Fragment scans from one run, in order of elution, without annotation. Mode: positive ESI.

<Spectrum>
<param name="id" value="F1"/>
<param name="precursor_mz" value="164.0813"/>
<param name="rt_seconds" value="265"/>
<mz>105.0366 95.0505 77.0402 106.0396 96.0525 78.0433 137.0100 100.9924 84.9602</mz>
<intensity>100 29 21 9 3 3 3 2 2</intensity>
</Spectrum>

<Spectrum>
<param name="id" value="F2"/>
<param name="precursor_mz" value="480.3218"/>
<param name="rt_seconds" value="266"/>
<mz>382.3526 480.3217 400.3626 383.3567 401.3669 478.3209 380.3366 261.1137 384.3601 477.2520</mz>
<intensity>100 60 43 36 17 15 9 4 4 4</intensity>
</Spectrum>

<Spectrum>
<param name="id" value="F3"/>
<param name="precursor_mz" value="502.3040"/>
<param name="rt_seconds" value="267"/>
<mz>261.1135 262.1168 502.3043 382.3509 263.1195 265.1443</mz>
<intensity>100 23 14 5 3 2</intensity>
</Spectrum>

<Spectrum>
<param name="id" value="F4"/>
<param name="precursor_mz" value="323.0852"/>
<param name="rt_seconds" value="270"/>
<mz>215.0258 197.0153 179.0042 160.9936 313.1011 211.0307 295.0902 229.0416 193.0202 216.0293</mz>
<intensity>100 75 44 21 8 8 7 5 5 5</intensity>
</Spectrum>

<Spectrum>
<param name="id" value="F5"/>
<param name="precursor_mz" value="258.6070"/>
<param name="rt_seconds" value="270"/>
<mz>105.0347 215.0259 197.0148 179.0042 163.0777 160.9933 106.0383 216.0286 198.0185 211.0320</mz>
<intensity>100 78 60 40 33 17 9 7 7 6</intensity>
</Spectrum>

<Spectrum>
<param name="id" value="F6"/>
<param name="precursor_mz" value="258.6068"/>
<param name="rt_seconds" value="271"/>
<mz>105.0350 215.0259 197.0148 179.0039 163.0777 160.9932 106.0380 216.0292 198.0175 95.0505</mz>
<intensity>100 82 62 40 29 18 9 7 7 6</intensity>
</Spectrum>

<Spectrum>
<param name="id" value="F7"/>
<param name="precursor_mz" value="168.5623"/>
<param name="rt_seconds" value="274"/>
<mz>105.0360 95.0505 84.9616 112.9932 115.0090 77.0393 131.0036 133.0184 149.0130 151.0287</mz>
<intensity>100 27 26 24 20 20 19 17 12 9</intensity>
</Spectrum>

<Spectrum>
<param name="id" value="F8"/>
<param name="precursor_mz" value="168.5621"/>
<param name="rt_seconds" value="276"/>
<mz>105.0369 131.0019 95.0503 112.9921 77.0399 84.9609 115.0076 149.0138 133.0201 151.0290</mz>
<intensity>100 32 32 31 24 20 18 15 14 8</intensity>
</Spectrum>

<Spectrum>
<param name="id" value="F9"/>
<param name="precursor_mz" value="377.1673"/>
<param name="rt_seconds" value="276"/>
<mz>258.1055 215.0258 295.0898 197.0149 179.0042 105.0347 313.1005 197.0862 160.9932 191.0620</mz>
<intensity>100 60 50 47 27 26 25 24 13 13</intensity>
</Spectrum>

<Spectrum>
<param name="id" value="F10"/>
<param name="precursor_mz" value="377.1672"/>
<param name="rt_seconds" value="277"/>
<mz>258.1052 215.0255 295.0893 197.0148 313.1002 179.0041 105.0347 197.0857 160.9932 277.0783</mz>
<intensity>100 66 50 47 27 27 24 23 14 11</intensity>
</Spectrum>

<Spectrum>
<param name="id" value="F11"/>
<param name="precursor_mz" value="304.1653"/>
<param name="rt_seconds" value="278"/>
<mz>215.0260 197.0147 287.1208 269.1102 179.0043 105.0343 231.0928 247.0885 160.9934 251.0995</mz>
<intensity>100 82 73 67 44 34 29 28 20 20</intensity>
</Spectrum>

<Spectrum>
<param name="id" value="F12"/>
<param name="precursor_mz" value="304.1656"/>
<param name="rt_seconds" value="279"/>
<mz>215.0255 197.0152 287.1201 269.1098 179.0039 231.0938 105.0346 247.0892 251.0975 191.0612</mz>
<intensity>100 79 77 68 45 36 31 26 20 20</intensity>
</Spectrum>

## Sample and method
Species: Homo sapiens
Acquired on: impact
Method: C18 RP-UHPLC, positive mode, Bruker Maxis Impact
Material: Urine
Dataset: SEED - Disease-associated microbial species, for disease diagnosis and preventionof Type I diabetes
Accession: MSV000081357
